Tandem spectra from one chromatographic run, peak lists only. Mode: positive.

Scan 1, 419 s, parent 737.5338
303.1863 4
362.8291 4
371.1592 4
371.2534 100
372.2567 27
373.2578 6
389.2646 72
390.2692 17
391.2740 4
393.2338 9

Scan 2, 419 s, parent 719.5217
183.9894 5
345.9529 10
353.2393 8
354.2450 7
356.1828 5
371.0892 5
371.1634 11
371.2531 100
372.1584 6
372.2560 18

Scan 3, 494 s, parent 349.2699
96.0774 16
109.0549 24
110.0546 21
123.0705 14
135.0707 33
159.0657 14
179.1339 100
198.9029 15
206.1307 16
332.2741 15

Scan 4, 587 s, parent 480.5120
111.0413 6
138.9053 6
184.8771 6
228.2280 12
256.2560 11
257.2614 9
269.1992 6
284.2956 6
337.1013 9
480.5122 100

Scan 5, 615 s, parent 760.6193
312.7798 31
374.7312 30
428.6913 39
430.6906 61
434.6990 42
490.6502 100
546.6133 59
548.6071 31
550.6042 28
604.5700 43

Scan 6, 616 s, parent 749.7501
370.7337 41
372.7351 47
374.7330 50
376.7291 34
427.7392 32
428.6948 32
430.6943 100
432.6892 29
480.7386 36
485.6954 38

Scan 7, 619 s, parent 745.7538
367.7772 30
370.7356 55
371.7701 29
372.7362 100
374.7279 63
420.7879 26
425.7400 52
428.7026 29
430.6973 40
431.7340 26

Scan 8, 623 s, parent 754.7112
370.7383 39
372.7362 51
428.7014 26
430.6974 36
432.6930 90
434.6887 100
486.6593 48
488.6573 59
490.6519 74
492.6520 27

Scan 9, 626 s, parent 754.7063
254.8202 50
256.8135 27
428.6953 32
430.6930 100
432.6924 68
434.6906 62
436.6841 32
488.6549 44
490.6529 34
544.6169 35

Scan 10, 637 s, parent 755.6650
254.8193 38
374.7317 35
376.7257 34
430.6949 58
432.6893 100
434.6908 41
486.6548 44
488.6517 87
489.6992 29
490.6512 75

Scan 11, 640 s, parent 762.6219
254.8186 66
258.8110 32
432.6957 47
486.6634 43
488.6593 40
490.6522 79
492.6505 52
546.6184 99
548.6119 100
550.6066 63

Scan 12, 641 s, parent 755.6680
254.8178 34
256.8157 31
430.6958 32
432.6889 100
434.6899 70
436.6833 33
486.6575 37
488.6543 91
490.6537 63
492.6520 33

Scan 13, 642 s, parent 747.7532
196.8586 26
369.7715 28
372.7363 100
374.7324 36
425.7383 37
428.6975 46
429.7323 34
430.6928 82
432.6917 36
483.6924 27

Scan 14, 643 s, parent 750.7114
256.8155 21
370.7388 23
372.7361 52
374.7338 44
376.7296 34
378.7269 24
428.6987 41
430.6929 100
432.6954 63
485.6936 24

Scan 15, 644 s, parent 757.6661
256.8192 42
430.6910 71
432.6921 52
434.6851 37
486.6597 65
487.6866 35
488.6555 100
490.6504 81
494.6526 38
548.6054 39

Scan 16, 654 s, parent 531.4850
124.0750 14
138.8958 16
151.0072 13
162.0378 15
179.0954 14
202.8568 14
233.0818 18
258.8117 17
528.3789 15
531.4858 100

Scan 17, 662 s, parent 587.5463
147.0075 11
196.8540 18
222.0413 12
241.1015 13
249.1153 13
254.8140 17
313.0125 12
412.1318 12
460.3330 12
587.5480 100

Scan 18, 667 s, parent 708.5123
256.8128 17
495.2672 69
496.2738 23
497.2609 23
551.3304 100
552.3378 35
607.3929 56
608.3969 21
663.4583 72
664.4543 60

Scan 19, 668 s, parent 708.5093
256.8214 18
364.8317 18
365.2609 16
495.2671 50
551.3281 100
552.3292 23
607.3879 93
608.4006 40
663.4457 82
664.4536 41

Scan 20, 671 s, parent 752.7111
254.8220 27
374.7326 28
376.7284 29
428.7020 59
430.6940 86
432.6875 100
434.6866 52
485.6982 41
486.6551 39
488.6528 91

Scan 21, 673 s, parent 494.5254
87.9606 17
142.8933 14
144.9803 14
147.0052 14
149.0320 14
183.0064 16
251.1275 14
270.2669 14
321.1504 14
494.5264 100

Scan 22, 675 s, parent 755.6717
256.8195 25
374.7426 22
428.6976 25
430.6933 25
432.6929 39
434.6902 29
486.6564 49
488.6573 74
490.6534 100
546.6173 25

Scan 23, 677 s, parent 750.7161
256.8180 52
372.7365 37
374.7363 31
376.7326 39
428.6978 34
430.6995 84
432.6949 100
434.6944 37
483.6976 36
510.5661 28

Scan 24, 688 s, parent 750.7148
256.8152 30
376.7314 40
428.7002 42
430.6973 100
432.6985 52
434.6883 33
483.6981 45
486.6629 28
487.7070 26
488.6628 33

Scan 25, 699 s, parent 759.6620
314.7744 55
372.7354 58
374.7301 83
376.7246 64
428.7012 66
430.6955 100
434.6953 90
488.6525 100
546.6149 82
548.6116 71

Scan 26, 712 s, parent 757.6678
256.8171 61
376.7348 27
430.6921 55
432.6930 53
434.6918 37
488.6557 69
490.6512 100
492.6520 73
546.6185 34
548.6118 54

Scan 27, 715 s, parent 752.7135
254.8132 20
374.7338 31
377.0473 18
378.7282 27
428.6982 19
430.6959 100
432.6938 76
434.6873 32
488.6557 61
490.6533 35

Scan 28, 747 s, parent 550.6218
107.9518 14
140.8942 22
168.0314 14
190.0183 16
191.1710 14
205.1098 18
235.1012 14
266.8391 14
500.8731 19
550.6275 100

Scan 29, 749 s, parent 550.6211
133.0793 15
197.0619 16
200.8501 25
216.9574 15
219.0855 13
298.0130 15
477.2328 14
547.3808 16
548.2714 15
550.6284 100

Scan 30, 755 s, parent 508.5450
140.8966 10
153.0910 10
195.0147 13
217.0372 10
220.0679 10
258.8177 11
332.9862 13
493.1299 10
505.2859 12
508.5447 100

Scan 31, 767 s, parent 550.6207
82.9294 16
147.0071 18
196.8558 20
198.8580 18
206.9682 17
210.8818 20
256.8150 19
298.3439 17
337.1335 20
550.6277 100

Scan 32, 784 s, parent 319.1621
139.0950 13
212.0949 15
213.1065 71
214.1072 21
236.1030 27
237.1069 42
261.1119 16
262.1046 19
278.1341 38
319.1615 100

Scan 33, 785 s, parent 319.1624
213.1064 41
214.1082 9
224.0867 8
236.0988 14
237.1085 24
238.0993 10
262.1104 10
263.8667 8
278.1378 16
319.1624 100

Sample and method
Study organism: Porites
MS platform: maXis
Method: maXis QTOF
Data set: Coral Interface Metabolomics
